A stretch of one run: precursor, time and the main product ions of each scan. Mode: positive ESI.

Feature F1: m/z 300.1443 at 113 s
strong (>30%): 282.1821 283.1462
medium (5-30%): 168.0619 240.0675 241.0155 242.2167 254.2449 259.1205 264.1794 265.1394
weak (<5%): 99.9461 114.0832 144.1294 169.1345 197.0523 199.2229 208.1046 211.1201 212.1723 222.0857 224.0909 226.0356 239.1059 248.0965 255.2498 258.2448 270.1557 272.2137

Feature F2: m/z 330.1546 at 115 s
strong (>30%): 313.1590
medium (5-30%): 169.1342 186.1128 207.0735 239.1595 253.0382 254.1217 255.2136 256.2239 267.0929 270.2036 272.0843 295.1435 302.1678 312.0377
weak (<5%): 123.1398 174.1266 183.1353 184.0729 219.2242 258.1137 268.3164 270.8651 284.0978 287.0506 289.1086 296.2222 299.2786

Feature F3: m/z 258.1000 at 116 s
strong (>30%): 241.0987
medium (5-30%): 213.0635 223.2336 240.2028
weak (<5%): 132.0212 168.0482 184.1872 186.0523 195.2476 197.0140 198.0680 199.1335 200.0605 201.1393 215.1177 226.0416 239.1725

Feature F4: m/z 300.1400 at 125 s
strong (>30%): 282.0871 283.1053
medium (5-30%): 240.1931 242.2354 254.2751 265.0892
weak (<5%): 144.1646 148.1019 157.1469 198.1617 200.0746 207.8327 210.2065 214.0897 215.0234 225.1285 227.0904 232.1064 236.1793 239.1623 241.0165 244.1696 250.0566 255.1405 258.3249 259.1424 269.1971 272.1886

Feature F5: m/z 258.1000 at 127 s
strong (>30%): 241.2483
medium (5-30%): 186.0635 200.0729 213.1942 223.1833
weak (<5%): 128.0197 152.0998 155.1867 168.1904 184.0430 187.1221 198.1476 199.0782 201.2405 202.8480 212.0903 214.1363 214.8768 216.8778 225.2086 226.2279 228.2072 230.9759 235.1157

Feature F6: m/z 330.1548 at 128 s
strong (>30%): 312.2305 313.1334
medium (5-30%): 145.1527 169.1618 186.1544 253.1283 256.1789 267.2278 269.3056 270.2595 295.1214 313.7928
weak (<5%): 182.2029 183.0481 187.0182 190.0748 203.2267 207.1642 251.9188 258.0973 271.0504 272.1892 284.1856 285.1719 286.0937 288.1781 288.9631 321.1408

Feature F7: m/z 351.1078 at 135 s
strong (>30%): 163.1167 171.1200 191.0894 192.0957 193.1013 210.1286
medium (5-30%): 115.0939 120.0523 130.9517 133.1047 142.1355 162.1108 164.1225 172.1250 204.2085 211.1340 218.1564 303.3097 304.3154 305.3198 320.7862 343.2902

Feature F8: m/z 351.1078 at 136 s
strong (>30%): 210.1116 211.1802 331.3547 332.3265 333.3129
medium (5-30%): 163.1519 171.1924 192.1176 193.1703 218.2032 219.2003 293.1459 303.3405 305.2497 315.2508 319.0869
weak (<5%): 133.1745 144.1744 165.2072 191.0748 209.2285 212.1351 263.2798 289.0875 291.1438 308.2609 341.7722 342.7828

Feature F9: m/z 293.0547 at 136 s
strong (>30%): 197.0455 215.0350 261.0226 275.0422
medium (5-30%): 243.0113

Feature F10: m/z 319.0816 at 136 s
strong (>30%): 110.0647 163.1169 272.1730
medium (5-30%): 111.0679 133.0847 162.1101 164.1209 183.1318 188.7795 240.0113 261.1307 271.1688 273.1782

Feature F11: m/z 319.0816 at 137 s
strong (>30%): 199.1704 221.1825 243.2663 300.1790 301.2569 302.1742
medium (5-30%): 97.1212 115.1173 133.0887 134.1729 143.0888 151.0718 157.0507 163.1511 197.1426 222.2696 259.0848 261.3295 265.2495 271.2556 272.2307 273.1820 274.1537 283.2238 287.2803 291.2456 299.2159 310.3401

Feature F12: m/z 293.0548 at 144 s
strong (>30%): 197.0398 215.0395 261.0150 275.0543
medium (5-30%): 242.9691

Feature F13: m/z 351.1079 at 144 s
strong (>30%): 171.2169 210.0911 211.1073 331.3425 332.3058 333.2572
medium (5-30%): 163.1630 164.1152 172.0378 175.0009 191.1824 192.1902 217.9972 293.1613 303.3305 304.2868 305.3405 315.1267 319.2161
weak (<5%): 135.0960 162.1505 173.1124 193.0984 194.1891 219.2303 277.1790 324.0489 349.3990

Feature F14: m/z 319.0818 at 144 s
strong (>30%): 110.0648 133.0855 163.1167 272.1749
medium (5-30%): 115.0059 205.9634 223.0799 271.1684 283.1108

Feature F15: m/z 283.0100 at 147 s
strong (>30%): 89.0761 133.0999 177.0644
medium (5-30%): 195.2091 221.0919 239.1384 265.1400
weak (<5%): 123.1669 131.1376 151.1665 166.1559 176.0097 204.9772 208.1606 223.2261 225.1642 237.2836 247.2079 251.1908 266.3005

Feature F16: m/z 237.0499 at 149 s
strong (>30%): 119.0582 205.0302
medium (5-30%): 104.1056 163.1610 171.1189 172.9428 179.0157
weak (<5%): 86.9459 109.1117 123.0557 147.0864 149.1703 159.1504 176.9538 181.1175 209.0941 220.2076

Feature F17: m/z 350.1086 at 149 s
strong (>30%): 237.0704
medium (5-30%): 136.0005 173.0797 210.1006 332.3188
weak (<5%): 163.1398 171.1603 177.1365 191.2443 209.2292 211.1367 218.2299 237.8614 304.3320 317.1819 318.1816 331.3409 341.3486

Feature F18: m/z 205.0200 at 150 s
strong (>30%): 149.0573 172.1989 173.1957
medium (5-30%): 90.9747 141.0118 144.1566 145.0251 146.0809 161.0850 163.0657 167.1535 169.1289 186.2029
weak (<5%): 97.0829 123.0786 132.9926 174.9778 177.0835

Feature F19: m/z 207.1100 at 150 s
strong (>30%): 175.1030 189.2193
medium (5-30%): 102.1231 109.0915 113.1369 113.9041 119.1140 121.1500 131.1558 133.1279 135.0490 147.0820 164.1293 165.1282 179.2189 190.1620
weak (<5%): 56.9673 82.0945 137.1625 143.1517 148.0707

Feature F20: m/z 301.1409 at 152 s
strong (>30%): 301.1443
medium (5-30%): 237.0497
weak (<5%): 166.0839 219.0967 223.0326 245.0781 258.1307 268.9931

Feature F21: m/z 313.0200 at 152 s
strong (>30%): 123.1010 181.0678 195.2006 225.1304 226.9654 231.0446 237.2734 238.2292 239.2466 253.1857 255.1870 267.0594 269.0658 281.2422 295.1615
medium (5-30%): 137.1366 176.9437 179.1659 183.1010 199.0361 209.2165 211.0924 213.1998 252.2510 270.2186 277.0879 280.1777 296.1131

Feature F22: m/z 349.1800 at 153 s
strong (>30%): 173.0826 210.0970 340.3146 349.1814
medium (5-30%): 141.0493 177.0914 191.0819 209.0453 247.1062 267.0548 273.0018 317.1881 330.2401 331.3294
weak (<5%): 123.1607 162.1385 163.1887 174.1796 192.1984 211.2045 231.1292 235.2537 261.1374 285.0375 289.2372 291.0891 327.7011 341.2928

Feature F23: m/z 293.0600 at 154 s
strong (>30%): 197.0416 214.9993 260.9947 275.0021
medium (5-30%): 128.9120 242.9981
weak (<5%): 167.0278 179.1125 205.1725 211.1070 229.0341 233.1208 235.0525 250.1495 257.2279 276.0448

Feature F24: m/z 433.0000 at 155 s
strong (>30%): 104.9921 186.9953
medium (5-30%): 133.0859 268.9985
weak (<5%): 98.9840 128.9535 177.1118 415.2523

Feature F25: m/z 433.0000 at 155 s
strong (>30%): 268.9497 415.2333
medium (5-30%): 350.9828 416.2317
weak (<5%): 186.9277 267.8401 373.1867 401.0255

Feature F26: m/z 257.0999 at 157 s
strong (>30%): 155.0991 159.0275 239.0961
medium (5-30%): 83.0441 111.0548 131.1359 169.2170 171.1413 175.0473 193.1420 197.1636 211.1712 215.1458 221.1548 225.1386
weak (<5%): 82.1078 125.0716 137.0683 161.0813 167.0438 173.1026 182.0622 199.1166 212.1437 213.1941 214.1194 229.1512 240.1476

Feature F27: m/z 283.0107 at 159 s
strong (>30%): 89.0373 133.0570 177.0632 265.1362
medium (5-30%): 195.2006 200.9897 207.1113 208.1511 209.1385 221.1769 223.2251 239.2151 251.1526 266.1599
weak (<5%): 118.9998 123.0557 139.0918 179.1533 205.0954 217.2212 219.1107 225.1985 226.1649 229.2847 237.0748 241.2104 250.1537 255.1195

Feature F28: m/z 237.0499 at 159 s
strong (>30%): 205.0575 219.1978
medium (5-30%): 104.1302 118.9697 136.0631 163.1805 179.1920
weak (<5%): 143.0853 145.1273 159.1409 161.1999 162.1344 164.1081 164.8658 169.0721 173.0560 177.1232 186.9283 189.0998 191.1470 192.1329 193.0496 194.1195 195.1816 201.1004 209.2237 220.2357

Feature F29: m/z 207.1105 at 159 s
strong (>30%): 121.0684 165.1633 189.1761
medium (5-30%): 131.1172 133.1237 143.1805 147.1649 148.1820 149.1121 151.1278 161.1605 163.2109 179.2307 188.1521
weak (<5%): 57.0275 83.0565 89.0189 101.0872 116.1425 126.9858 130.1184 137.1410 162.2035 175.1375

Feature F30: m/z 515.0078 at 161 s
strong (>30%): 104.9922 186.9955 268.9987

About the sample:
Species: Homo sapiens
Acquired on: LTQ Velos ETD
Sample: clinical group: reference population, no known metabolic disease; material: cerebrospinal fluid; method: LC-MS/MS lipidomics, positive mode
Title: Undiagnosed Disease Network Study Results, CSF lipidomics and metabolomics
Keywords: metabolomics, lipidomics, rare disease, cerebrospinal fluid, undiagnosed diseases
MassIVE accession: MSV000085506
